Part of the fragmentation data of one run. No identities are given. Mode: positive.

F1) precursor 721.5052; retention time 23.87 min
[95.0854,974] [97.0643,680] [99.0436,514] [109.1008,974] [123.0416,928] [123.1163,460] [195.0995,606] [197.0776,716] [211.0941,458] [237.1114,473] [255.1168,569] [283.2646,999] [411.3292,588] [464.3104,612]

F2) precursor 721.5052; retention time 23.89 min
[283.2902,196] [493.3684,270] [575.5681,183] [591.4916,395] [607.5023,181] [633.5616,256] [647.5093,274] [661.4793,947] [663.4791,359] [685.4948,258] [686.4915,226] [702.8578,626] [703.6740,999] [704.5861,486]

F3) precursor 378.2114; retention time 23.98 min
[97.0379,204] [99.0937,194] [113.1037,131] [123.0805,158] [141.1165,151] [157.1311,173] [248.1756,169] [318.0422,443] [319.1462,143] [341.9203,117] [343.0002,183] [359.2899,183] [360.2590,999] [361.1661,604]

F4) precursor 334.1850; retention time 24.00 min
[101.0902,196] [113.1433,228] [115.0672,166] [149.0724,159] [157.1517,186] [167.1128,173] [169.1377,223] [171.1281,228] [215.1653,458] [274.2122,311] [276.1672,189] [299.2402,225] [316.2663,999] [317.2568,948]

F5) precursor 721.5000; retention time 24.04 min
[95.0849,736] [109.1005,423] [123.0417,768] [161.0221,368] [169.0484,361] [283.2641,999] [309.2780,580] [310.2818,427] [337.3101,661] [338.3148,394] [464.3045,543] [551.5099,380] [570.5006,369] [605.3679,390]

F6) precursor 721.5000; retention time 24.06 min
[337.3207,175] [465.3690,179] [477.3723,173] [533.3716,166] [575.4937,160] [591.3973,434] [633.5143,168] [647.4723,199] [661.4482,895] [663.5051,299] [677.6202,148] [702.7269,263] [703.6592,999] [704.6476,281]

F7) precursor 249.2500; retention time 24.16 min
[118.1452,287] [132.1436,999] [231.1500,146]

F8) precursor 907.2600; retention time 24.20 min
[149.0446,410] [221.0840,623] [225.0425,330] [239.0943,205] [281.0504,333] [299.0609,331] [341.0171,490] [342.0172,258] [355.0693,999] [356.0699,634] [359.0277,504] [360.0275,260] [429.0877,404] [430.0887,381]

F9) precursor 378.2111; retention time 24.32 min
[99.1154,273] [113.1333,240] [123.0582,224] [157.1640,197] [247.9764,172] [289.2516,142] [318.1693,536] [319.2705,306] [320.2349,160] [342.3804,174] [343.1511,172] [359.4147,305] [360.3837,999] [361.3021,831]

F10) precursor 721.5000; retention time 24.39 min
[309.3734,107] [454.5040,76] [535.2602,80] [591.5057,153] [607.4799,107] [647.6517,94] [660.6696,84] [661.6105,392] [663.5312,135] [675.7616,88] [685.6085,164] [702.7993,408] [703.7279,999] [704.6979,172]

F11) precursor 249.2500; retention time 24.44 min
[118.0979,307] [132.1039,999] [207.0999,32] [231.1657,151]

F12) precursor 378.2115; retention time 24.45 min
[99.1250,198] [115.0986,100] [123.1396,148] [141.1624,147] [157.1274,203] [248.2601,123] [290.2593,102] [318.2568,236] [319.3245,194] [342.3048,96] [343.1917,119] [360.2665,751] [361.2020,625] [378.2160,999]

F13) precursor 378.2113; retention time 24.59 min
[99.0596,198] [113.1345,146] [115.1264,249] [123.1117,146] [157.1006,240] [195.2405,119] [248.2555,134] [318.2377,214] [319.2689,223] [320.2382,149] [343.0885,155] [359.4119,190] [360.2986,999] [361.2616,741]

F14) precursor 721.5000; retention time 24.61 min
[95.0851,746] [97.0644,447] [109.1008,433] [123.0415,785] [123.0807,654] [195.0969,474] [211.0924,440] [269.2424,457] [283.2599,969] [290.0408,467] [308.2951,688] [309.2768,662] [337.3096,999] [594.3751,586]

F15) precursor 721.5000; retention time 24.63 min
[493.3776,106] [533.3824,129] [591.5020,297] [633.5206,164] [645.4636,112] [647.5207,152] [661.3973,842] [663.4329,215] [675.5067,113] [685.4048,105] [694.8793,107] [702.8845,550] [703.6749,999] [704.5173,152]

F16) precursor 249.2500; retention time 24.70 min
[118.1406,299] [132.1298,999] [189.1618,33] [231.1816,150]

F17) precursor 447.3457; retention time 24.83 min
[85.1184,330] [99.1007,258] [100.1042,92] [141.1198,804] [142.0894,511] [289.1650,563] [290.1347,999] [307.1682,220] [308.1767,353] [318.1589,103] [429.5208,94] [430.3318,239] [431.2253,257] [447.3510,852]

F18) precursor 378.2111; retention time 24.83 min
[95.0857,519] [97.0645,999] [99.0435,866] [101.0598,547] [113.0595,661] [115.0736,557] [123.0796,877] [141.0906,599] [318.0112,520] [318.2061,651] [359.2527,617] [360.1075,531] [360.2008,819] [360.2635,690]

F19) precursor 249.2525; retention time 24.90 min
[118.1010,286] [132.1313,999] [203.1898,38] [231.1290,119]

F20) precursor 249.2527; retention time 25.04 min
[118.1384,284] [132.1277,999] [231.2027,128]

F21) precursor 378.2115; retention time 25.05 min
[99.1172,245] [113.1345,131] [115.0914,170] [123.1476,124] [157.0439,148] [248.1692,158] [290.1887,119] [318.2366,240] [319.3172,195] [334.2648,120] [343.2385,132] [359.3086,196] [360.3309,999] [361.1978,437]

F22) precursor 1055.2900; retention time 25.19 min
[267.0632,105] [281.0158,373] [282.0229,200] [298.9886,127] [341.0943,145] [342.1109,90] [355.0911,999] [356.0872,526] [429.1016,477] [430.0833,304] [503.1322,360] [504.1356,354] [1037.2440,173] [1038.2686,170]

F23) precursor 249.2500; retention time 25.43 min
[132.1767,999] [203.2618,33] [231.1701,113]

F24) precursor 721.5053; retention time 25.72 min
[397.3387,91] [454.4537,175] [465.3614,110] [591.3699,144] [595.4008,204] [633.4636,82] [647.4623,91] [660.6547,81] [661.5126,351] [663.5217,174] [685.6196,107] [702.8828,963] [703.7632,999] [704.6830,135]

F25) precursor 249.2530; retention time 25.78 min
[118.1202,306] [132.1366,999] [231.1430,127]

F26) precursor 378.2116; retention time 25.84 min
[97.1258,141] [99.1165,214] [101.1318,120] [123.1406,139] [157.0157,148] [248.0555,125] [318.2454,209] [319.2461,224] [320.1067,142] [342.4049,125] [343.2465,123] [359.3466,131] [360.2470,999] [361.1883,537]

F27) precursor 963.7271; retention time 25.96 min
[291.2581,225] [347.2934,155] [655.6165,999] [945.9305,263] [946.9220,51]

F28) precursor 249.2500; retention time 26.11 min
[118.1121,300] [132.1144,999] [189.0715,34] [231.1256,143]

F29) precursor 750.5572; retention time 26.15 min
[479.4533,203] [493.4633,215] [507.4657,170] [522.5898,77] [620.2817,98] [665.2410,120] [689.6295,136] [690.5895,233] [692.5466,101] [714.7111,97] [715.6232,96] [731.8123,482] [732.7864,999] [733.6818,189]

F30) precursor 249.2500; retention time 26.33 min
[118.1189,239] [132.1559,999] [231.1266,102]

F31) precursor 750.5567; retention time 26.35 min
[283.2715,82] [465.4678,82] [479.4943,132] [493.4699,127] [494.5221,76] [507.5012,125] [689.6642,151] [690.6081,186] [692.7639,94] [715.0787,83] [715.7646,78] [731.8287,360] [732.8427,999] [733.7741,116]

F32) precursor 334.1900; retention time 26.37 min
[99.0486,145] [109.0821,131] [115.0995,181] [157.1383,160] [167.1898,151] [169.1493,224] [171.1454,221] [215.0860,555] [257.1421,124] [274.2424,271] [276.0572,117] [299.2179,230] [316.2476,907] [317.2079,999]

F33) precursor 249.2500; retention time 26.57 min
[118.1182,299] [132.0915,999] [231.1587,108]

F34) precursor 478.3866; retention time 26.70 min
[348.3569,107] [391.2949,148] [417.4747,150] [418.2707,236] [419.2027,324] [420.2441,177] [421.2849,141] [432.3070,118] [433.4051,113] [442.2186,196] [443.2815,308] [459.4933,378] [460.3711,850] [461.2837,999]

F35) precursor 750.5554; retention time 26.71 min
[283.2614,141] [308.3324,109] [311.2905,87] [320.3304,568] [321.3144,295] [326.3421,75] [338.3412,999] [348.3629,89] [356.3515,608] [366.3731,240] [384.3830,148] [522.5284,78] [714.7132,86] [732.7202,820]

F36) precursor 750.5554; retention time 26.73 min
[320.3488,78] [356.4107,106] [479.3915,82] [620.5078,68] [665.4327,83] [689.8496,112] [690.6814,167] [692.5671,74] [702.9559,56] [714.2915,97] [715.0477,145] [731.9728,272] [732.8597,999] [733.6657,112]

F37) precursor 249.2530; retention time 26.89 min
[118.1141,274] [132.1344,999] [231.1369,103]

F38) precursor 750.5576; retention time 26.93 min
[111.1162,162] [121.1000,195] [283.2618,574] [297.9481,178] [311.2921,217] [320.3318,338] [338.3403,999] [356.3534,444] [366.3717,180] [401.0363,194] [484.1653,200] [515.2570,200] [706.0204,158] [732.7258,675]

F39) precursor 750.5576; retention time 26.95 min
[493.5153,107] [507.5317,90] [591.7228,77] [663.5737,79] [687.5926,67] [689.9113,122] [690.7052,188] [692.4818,137] [714.2352,73] [714.9374,95] [715.5861,104] [731.7465,284] [732.8314,999] [733.8162,162]

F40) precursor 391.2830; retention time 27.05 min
[71.0863,178] [113.1059,275] [149.0503,999] [149.9994,438] [167.1124,181] [168.0562,64] [262.2576,127] [279.1411,427] [280.2646,783] [332.2909,78] [357.2507,51] [373.4075,89] [374.3021,439] [375.3232,235]

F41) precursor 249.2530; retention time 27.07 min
[118.1183,302] [132.1284,999] [231.1602,111]

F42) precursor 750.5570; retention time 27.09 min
[479.3991,104] [494.3464,85] [507.2602,120] [508.4515,80] [620.4526,114] [665.3521,180] [689.6350,148] [690.6476,211] [691.8868,88] [692.5714,190] [714.8956,111] [731.7513,534] [732.7166,999] [733.6132,204]

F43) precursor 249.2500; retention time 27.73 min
[118.1157,264] [132.1215,999] [231.1307,102]

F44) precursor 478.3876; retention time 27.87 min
[391.2860,85] [418.3207,200] [419.2712,170] [420.2829,171] [421.2738,120] [432.4702,118] [433.4602,77] [434.4374,69] [437.0940,60] [442.3525,74] [443.2774,164] [459.5180,250] [460.3662,856] [461.2810,999]

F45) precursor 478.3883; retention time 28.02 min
[278.8474,87] [391.3600,116] [392.9952,85] [415.1705,96] [417.1728,119] [418.2026,290] [419.1911,245] [420.3173,193] [421.1981,258] [433.5266,153] [443.3435,242] [459.4064,234] [460.3387,988] [461.2568,999]

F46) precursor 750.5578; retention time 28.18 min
[493.5101,52] [494.5934,58] [549.5172,57] [662.5563,70] [665.3998,86] [676.6459,72] [689.8184,135] [690.6016,149] [692.4996,199] [706.6857,74] [714.8995,96] [732.1118,306] [732.8540,999] [733.7712,182]

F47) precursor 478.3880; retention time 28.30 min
[415.3012,87] [417.4311,77] [418.3159,227] [419.2890,277] [420.2451,223] [421.2503,275] [433.3938,108] [434.2620,89] [437.1372,91] [442.3543,91] [443.2334,300] [459.4109,257] [460.3374,833] [461.2563,999]

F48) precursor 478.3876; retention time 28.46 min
[389.2500,93] [391.3790,83] [415.2300,109] [417.3509,108] [418.2946,206] [419.2094,240] [420.1914,257] [421.1089,174] [435.2427,89] [442.3954,170] [443.2159,235] [459.4847,259] [460.4266,999] [461.3086,788]

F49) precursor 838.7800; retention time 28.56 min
[95.0852,44] [109.1008,33] [239.2366,62] [523.4720,39] [537.4872,311] [551.5028,470] [565.5176,999] [579.5330,307] [593.5486,90]

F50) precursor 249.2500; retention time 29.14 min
[118.1140,274] [132.1321,999] [231.2098,105]

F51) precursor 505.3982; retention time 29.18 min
[102.0570,529] [109.1011,742] [111.1171,616] [135.1158,602] [178.1723,538] [180.0492,561] [239.1950,535] [329.2393,674] [333.9490,568] [347.1743,637] [417.3081,655] [470.2560,529] [478.2621,999] [487.4172,687]

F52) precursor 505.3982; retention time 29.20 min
[391.3706,92] [417.2674,168] [431.3178,81] [445.2700,274] [447.2329,298] [459.4305,74] [461.1180,105] [469.3253,145] [470.2396,88] [478.4869,76] [486.4265,100] [487.3744,999] [488.3137,325] [496.9134,215]

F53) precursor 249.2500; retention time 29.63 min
[118.1492,267] [132.1449,999] [231.2043,103]

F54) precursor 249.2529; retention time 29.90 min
[118.1374,327] [132.1459,999] [231.1590,105]

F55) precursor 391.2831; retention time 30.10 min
[113.0806,388] [149.0103,999] [149.9760,477] [166.9747,177] [168.0925,104] [261.0414,92] [262.1474,163] [279.0689,456] [280.1640,826] [332.1815,169] [334.1594,79] [357.2079,92] [374.3347,444] [375.2659,206]

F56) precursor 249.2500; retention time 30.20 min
[118.1442,999] [189.2258,80] [191.1889,56] [193.2072,34] [203.2499,60] [205.1477,41] [207.1654,42] [213.1929,44] [221.2186,35] [231.2034,342]

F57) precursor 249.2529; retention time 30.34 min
[132.1363,999] [231.1834,115]

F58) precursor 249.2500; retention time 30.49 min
[118.1052,294] [132.1238,999] [231.1514,111]

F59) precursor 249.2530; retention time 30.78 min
[118.1283,268] [132.0980,999] [231.1494,105]

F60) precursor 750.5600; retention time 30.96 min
[113.8552,245] [216.1333,211] [255.2321,286] [283.2621,640] [303.7115,240] [640.5826,265] [689.5319,331] [732.7577,727] [750.5689,999]

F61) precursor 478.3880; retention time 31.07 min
[393.3307,157] [415.2838,105] [417.5003,115] [418.3299,283] [419.2776,244] [420.2368,280] [421.2159,126] [433.3303,150] [442.2590,119] [443.1721,255] [459.5060,216] [460.4385,999] [461.4048,887] [469.6812,99]

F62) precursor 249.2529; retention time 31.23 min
[118.1147,310] [132.1372,999] [231.1342,101]

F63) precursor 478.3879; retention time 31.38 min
[365.1443,92] [389.3274,100] [391.2875,157] [392.9818,135] [418.3122,284] [419.2314,313] [420.2787,226] [421.1932,178] [433.5072,251] [437.1718,99] [443.1341,262] [459.4195,178] [460.3779,999] [461.2676,965]

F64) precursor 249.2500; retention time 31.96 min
[118.1228,294] [132.1419,999] [231.1207,123]

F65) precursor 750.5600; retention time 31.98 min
[91.9883,290] [94.9734,301] [102.1275,464] [123.0445,346] [197.1111,338] [283.2617,999] [506.5708,307] [574.5621,319] [595.8495,315] [689.5264,408] [707.7429,304] [732.7637,892]

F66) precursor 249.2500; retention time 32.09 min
[118.1405,282] [132.1310,999] [231.1422,120]

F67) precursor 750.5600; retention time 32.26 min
[102.1275,317] [140.0517,278] [172.1298,308] [197.8009,366] [258.0733,295] [283.2629,982] [342.1322,330] [413.0480,283] [601.4209,265] [732.7631,999]

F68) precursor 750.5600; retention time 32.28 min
[493.3701,131] [620.4780,235] [662.5613,132] [665.3575,425] [676.4401,143] [687.4600,171] [689.5760,251] [690.5532,567] [692.5314,202] [714.3380,199] [715.3933,140] [732.0974,541] [732.7083,999] [733.6312,435]

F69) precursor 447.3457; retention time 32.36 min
[85.0881,342] [86.1122,99] [99.0633,327] [141.0926,999] [142.1168,553] [289.0840,755] [290.1507,965] [307.1864,229] [308.1371,302] [388.2047,100] [429.2971,104] [430.2702,263] [431.1796,305] [447.3418,974]

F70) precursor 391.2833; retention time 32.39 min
[114.1213,124] [149.0200,999] [150.0763,426] [167.0640,167] [168.0189,114] [261.1973,120] [262.1487,141] [279.1467,522] [280.1543,809] [332.1932,145] [357.2452,89] [373.3774,106] [374.2850,500] [375.2243,270]

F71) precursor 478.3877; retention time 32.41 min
[347.2362,136] [391.2436,124] [393.3725,144] [415.3965,113] [418.3221,365] [419.2183,322] [420.3283,186] [421.2100,206] [433.4003,181] [442.3547,107] [443.3334,237] [459.4644,242] [460.4044,625] [461.2992,999]

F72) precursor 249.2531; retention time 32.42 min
[118.1179,297] [132.1284,999] [231.1341,106]

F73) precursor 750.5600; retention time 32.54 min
[98.9816,245] [102.1272,287] [108.9683,199] [133.0849,307] [269.2445,247] [283.2643,507] [342.8076,245] [689.5323,404] [732.7579,687] [750.5554,999]

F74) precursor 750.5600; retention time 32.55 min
[562.2827,123] [618.5169,117] [665.0951,310] [676.5363,173] [687.5121,181] [689.5104,290] [690.3675,517] [691.6454,134] [692.4412,237] [706.6411,145] [715.5958,112] [731.8683,377] [732.7761,999] [733.7015,203]

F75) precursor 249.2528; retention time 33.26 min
[132.1555,999] [231.1533,129]

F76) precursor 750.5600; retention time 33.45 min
[95.0860,331] [109.0702,384] [125.0988,298] [193.1241,296] [248.9257,304] [253.3004,331] [278.0255,379] [283.2617,680] [441.8394,315] [543.4179,331] [599.9324,302] [689.5303,457] [690.5397,541] [732.7695,999]

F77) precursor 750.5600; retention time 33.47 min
[575.8199,101] [620.4799,199] [662.4835,133] [665.3105,286] [689.8779,380] [690.6129,350] [691.6279,125] [692.5873,244] [714.5769,141] [715.6013,143] [718.5992,101] [731.8838,326] [732.7875,999] [733.7120,266]

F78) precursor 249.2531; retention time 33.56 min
[118.1062,299] [132.1440,999] [231.1549,107]

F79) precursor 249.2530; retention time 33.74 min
[118.1122,311] [132.1225,999] [231.1395,113]

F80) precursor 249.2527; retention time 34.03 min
[118.1160,290] [132.1442,999] [231.2031,104]

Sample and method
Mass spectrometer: LTQ Velos ETD
Run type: blank
Method: LC-MS/MS lipidomics, positive mode
Data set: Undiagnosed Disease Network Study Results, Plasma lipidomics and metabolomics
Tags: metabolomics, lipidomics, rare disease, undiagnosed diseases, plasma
